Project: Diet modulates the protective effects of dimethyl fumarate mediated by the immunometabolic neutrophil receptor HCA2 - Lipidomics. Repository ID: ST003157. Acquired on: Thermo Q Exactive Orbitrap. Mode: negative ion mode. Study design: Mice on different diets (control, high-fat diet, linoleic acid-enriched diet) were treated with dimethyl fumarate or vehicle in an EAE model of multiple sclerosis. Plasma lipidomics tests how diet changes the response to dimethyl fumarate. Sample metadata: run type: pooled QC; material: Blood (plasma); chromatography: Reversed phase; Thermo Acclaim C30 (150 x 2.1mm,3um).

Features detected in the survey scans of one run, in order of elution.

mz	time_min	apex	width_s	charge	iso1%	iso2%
718.8312	21.71	3.6e4	17	-	-	-
374.9068	21.71	3.6e4	11	-	-	-
854.8073	21.71	3.4e4	11	-	-	-
756.8329	21.71	3.4e4	11	-	-	-
306.9191	21.71	3.4e4	11	-	-	-
827.0495	21.71	3.3e4	11	-	-	-
916.8534	21.71	3.3e4	17	-	-	-
688.8454	21.71	3.2e4	14	-	-	-
1554.2264	21.71	3.2e4	17	1	126	62
824.8200	21.71	3.0e4	14	-	-	-
1200.7911	21.71	3.0e4	11	-	-	-
1136.7862	21.76	5.0e4	11	-	-	-
976.7677	21.76	4.8e4	11	-	-	-
1044.7545	21.76	4.1e4	9	-	-	-
1865.9433	21.86	1.3e5	108	1	37	11
1665.9588	21.90	2.6e5	108	1	35	7
1565.9641	21.90	2.2e5	109	1	36	8
1765.9516	21.90	2.0e5	119	1	41	10
705.7141	21.95	3.7e4	58	1	49	-
315.0419	21.99	1.3e5	145	-	-	-
821.4998	21.99	3.8e4	146	-	-	-
265.1482	21.99	3.3e4	159	-	-	-
646.8583	22.04	3.7e5	373	-	-	-
578.8704	22.04	3.1e5	390	1	12	33
510.8824	22.04	2.1e5	358	-	-	-
728.8616	22.04	1.4e5	428	-	-	-
605.8896	22.04	1.3e5	456	-	-	-
660.8740	22.04	1.3e5	332	-	-	-
592.8862	22.04	1.2e5	315	-	-	-
716.8434	22.04	1.0e5	408	-	-	-
537.9016	22.04	8.7e4	533	-	-	-
565.1270	22.04	8.7e4	351	-	-	-
636.8315	22.04	7.7e4	47	-	-	-
524.8984	22.04	7.6e4	156	-	-	-
568.8421	22.04	7.6e4	34	-	-	-
766.8623	22.04	6.9e4	148	-	-	-
774.8048	22.04	6.2e4	52	-	-	-
706.8173	22.04	6.0e4	46	-	-	-
798.8470	22.04	5.4e4	305	-	-	-
442.8951	22.04	5.1e4	132	-	-	-
663.8498	22.04	4.8e4	70	-	-	-
687.8930	22.04	4.7e4	437	-	-	-
570.8392	22.04	4.5e4	36	-	-	-
895.0383	22.04	4.4e4	27	-	-	-
922.7977	22.04	4.1e4	52	-	-	-
718.8335	22.04	4.1e4	31	-	-	-
662.8716	22.04	4.0e4	244	-	-	-
594.8835	22.04	3.9e4	145	-	-	-
963.0256	22.04	3.8e4	39	-	-	-
500.8542	22.04	3.7e4	55	-	-	-
527.8734	22.04	3.4e4	49	-	-	-
756.8343	22.04	3.4e4	23	-	-	-
502.8510	22.04	3.0e4	28	-	-	-
714.8460	22.08	3.3e5	385	-	-	-
782.8335	22.08	2.8e5	468	1	13	32
850.8211	22.08	2.0e5	452	-	-	-
918.8089	22.08	1.6e5	587	1	22	39
796.8492	22.08	1.6e5	428	-	-	-
864.8371	22.08	1.2e5	460	-	-	-
704.8196	22.08	9.6e4	29	-	-	-
741.8651	22.08	9.3e4	625	1	36	-
648.8557	22.08	9.1e4	377	-	-	-
772.8073	22.08	7.9e4	46	-	-	-
698.8748	22.08	7.3e4	179	-	-	-
809.8525	22.08	7.1e4	512	-	-	-
701.1026	22.08	7.1e4	402	-	-	-
852.8183	22.08	6.5e4	319	-	-	-
840.7945	22.08	6.3e4	43	-	-	-
908.7827	22.08	5.0e4	97	-	-	-
731.8367	22.08	4.7e4	57	-	-	-
595.8615	22.08	4.7e4	41	-	-	-
976.7685	22.08	4.4e4	87	-	-	-
799.8242	22.08	4.3e4	83	-	-	-
878.8530	22.08	4.1e4	220	-	-	-
1002.8118	22.08	4.0e4	274	-	-	-
902.8391	22.08	4.0e4	235	-	-	-
1014.8294	22.08	4.0e4	46	-	-	-
854.8087	22.08	3.7e4	115	-	-	-
867.8123	22.08	3.7e4	28	-	-	-
842.7893	22.08	3.6e4	246	-	-	-
935.8008	22.08	3.6e4	54	-	-	-
469.9138	22.08	3.3e4	298	-	-	-
970.8281	22.08	3.2e4	252	-	-	-
892.8117	22.08	3.1e4	32	-	-	-
824.8234	22.08	2.9e4	109	-	-	-
512.8794	22.13	6.0e4	252	-	-	-
712.8913	22.13	3.4e4	248	-	-	-
806.5270	22.17	3.3e4	29	-	-	-
834.8503	22.28	5.2e4	255	-	-	-
932.8252	22.30	1.1e5	504	-	-	-
311.2023	22.30	4.8e4	353	-	-	-
844.5872	22.46	6.5e4	10	1	52	36
459.3280	22.46	6.5e4	430	-	-	-
816.5562	22.46	5.2e4	31	1	55	-
788.5246	22.46	5.1e4	16	1	46	-
854.6162	22.46	4.1e4	8	1	58	-
1267.0543	22.46	3.9e4	12	-	-	-
872.6192	22.46	3.8e4	14	1	62	61
638.3382	22.46	3.8e4	12	-	-	-
1323.1193	22.46	3.8e4	44	1	87	83
706.4288	22.46	3.5e4	10	-	-	-
770.5220	22.46	3.5e4	8	-	-	-
834.5587	22.46	3.2e4	10	-	-	-
667.3735	22.46	3.1e4	45	-	-	-
650.3651	22.46	3.1e4	18	-	-	-
836.5567	22.46	3.0e4	10	-	-	-
826.5853	22.46	2.9e4	39	-	-	-
1351.1494	22.46	2.9e4	145	1	97	94
1295.0883	22.49	3.6e4	50	1	119	102
1408.2174	22.49	3.6e4	45	-	-	-
1333.1465	22.49	3.4e4	14	-	-	-
882.6474	22.49	3.0e4	22	-	-	-
630.8877	22.60	5.6e4	259	-	-	-
647.8610	22.67	3.4e4	256	-	-	-
1334.1479	22.76	2.9e4	213	-	-	-
1361.1765	22.79	3.5e4	161	1	83	51
780.8790	22.89	3.9e4	152	-	-	-
673.8773	23.18	9.7e4	628	-	-	-
730.8591	23.25	4.5e4	444	-	-	-
1032.8151	23.35	3.2e4	60	-	-	-
905.0660	23.39	6.2e4	351	1	27	-
916.8551	23.39	3.2e4	220	-	-	-
619.9052	23.46	4.6e4	429	-	-	-
1038.8160	23.46	3.0e4	183	-	-	-
1150.8018	23.51	2.8e4	163	-	-	-
850.9045	23.58	3.2e4	386	-	-	-
971.8334	23.70	3.5e4	77	-	-	-
821.8426	23.70	3.4e4	280	-	-	-
1149.7916	23.70	3.3e4	145	-	-	-
1258.7447	23.73	4.6e4	186	-	-	-
1389.2090	23.73	3.2e4	95	1	95	-
1325.1187	23.73	2.9e4	78	-	-	-
1030.8205	23.77	3.6e4	147	-	-	-
837.0780	23.80	7.7e4	402	-	-	-
866.8359	23.80	4.8e4	296	-	-	-
990.7836	23.80	2.8e4	174	-	-	-
715.8483	23.82	4.0e4	305	-	-	-
1044.7543	23.82	3.9e4	51	-	-	-
987.7997	23.84	3.0e4	322	-	-	-
1070.7962	23.87	3.0e4	116	-	-	-
1274.7563	23.87	3.0e4	28	-	-	-
769.0902	23.90	6.7e4	414	-	-	-
753.8546	23.90	3.6e4	297	-	-	-
685.8668	23.90	3.3e4	118	-	-	-
1417.2390	23.90	3.1e4	161	-	-	-
1068.7978	23.92	6.9e4	390	-	-	-
794.8631	23.97	5.1e4	348	-	-	-
889.8304	24.01	3.3e4	44	-	-	-
828.8513	24.04	3.4e4	227	-	-	-
772.8851	24.04	3.3e4	316	-	-	-
851.8239	24.06	3.5e4	232	-	-	-
908.8617	24.06	2.9e4	123	-	-	-
1027.8333	24.12	3.3e4	272	-	-	-
1240.0262	24.17	4.3e4	136	-	-	-
1268.0572	24.17	3.6e4	138	-	-	-
1192.7584	24.17	3.3e4	145	-	-	-
1109.8981	24.17	3.1e4	188	-	-	-
1182.9615	24.20	4.9e4	131	-	-	-
1003.8339	24.20	3.6e4	86	-	-	-
1128.8986	24.20	3.3e4	163	-	-	-
1164.9587	24.22	6.0e4	143	-	-	-
1305.1137	24.22	3.5e4	113	1	105	-
857.8293	24.22	2.9e4	29	-	-	-
1154.9300	24.24	5.0e4	210	1	93	-
1249.0500	24.24	4.1e4	193	-	-	-
1277.0821	24.24	3.9e4	204	1	103	-
1044.8366	24.24	3.3e4	92	-	-	-
1194.9963	24.24	3.0e4	149	-	-	-
1206.7722	24.24	2.9e4	106	-	-	-
991.8113	24.24	2.9e4	78	-	-	-
1192.9893	24.27	6.2e4	116	-	-	-
1239.0235	24.27	5.7e4	29	-	-	-
1183.9640	24.27	5.0e4	123	-	-	-
1126.8975	24.27	4.9e4	171	1	85	-
817.5579	24.27	3.3e4	56	1	61	-
1241.0239	24.27	3.0e4	172	-	-	-
1222.0221	24.32	4.8e4	164	-	-	-
959.8460	24.32	4.2e4	155	-	-	-
1165.9899	24.32	3.6e4	24	-	-	-
551.9176	24.34	3.8e4	235	-	-	-
1184.9628	24.39	4.2e4	187	-	-	-
867.8579	24.39	3.2e4	121	-	-	-
782.9158	24.44	3.2e4	535	-	-	-
1352.1499	24.44	2.8e4	73	-	-	-
986.7958	24.50	1.1e5	692	-	-	-
1000.8123	24.50	9.1e4	516	-	-	-
1272.7615	24.50	4.4e4	71	-	-	-
964.8265	24.50	3.8e4	174	1	61	-
851.0937	24.50	3.1e4	425	-	-	-
1056.7805	24.53	5.0e4	300	-	-	-
1098.8665	24.53	3.3e4	115	-	-	-
1123.7753	24.53	3.1e4	30	-	-	-
1221.0192	24.55	4.8e4	164	-	-	-
1445.2709	24.57	3.4e4	9	1	73	-
1251.0563	24.57	2.9e4	113	-	-	-
1389.2083	24.57	2.9e4	74	-	-	-
826.8571	24.60	4.9e4	103	-	-	-
1210.9934	24.60	4.8e4	162	1	90	80
855.8360	24.60	3.0e4	87	-	-	-
760.8625	24.62	3.4e4	132	-	-	-
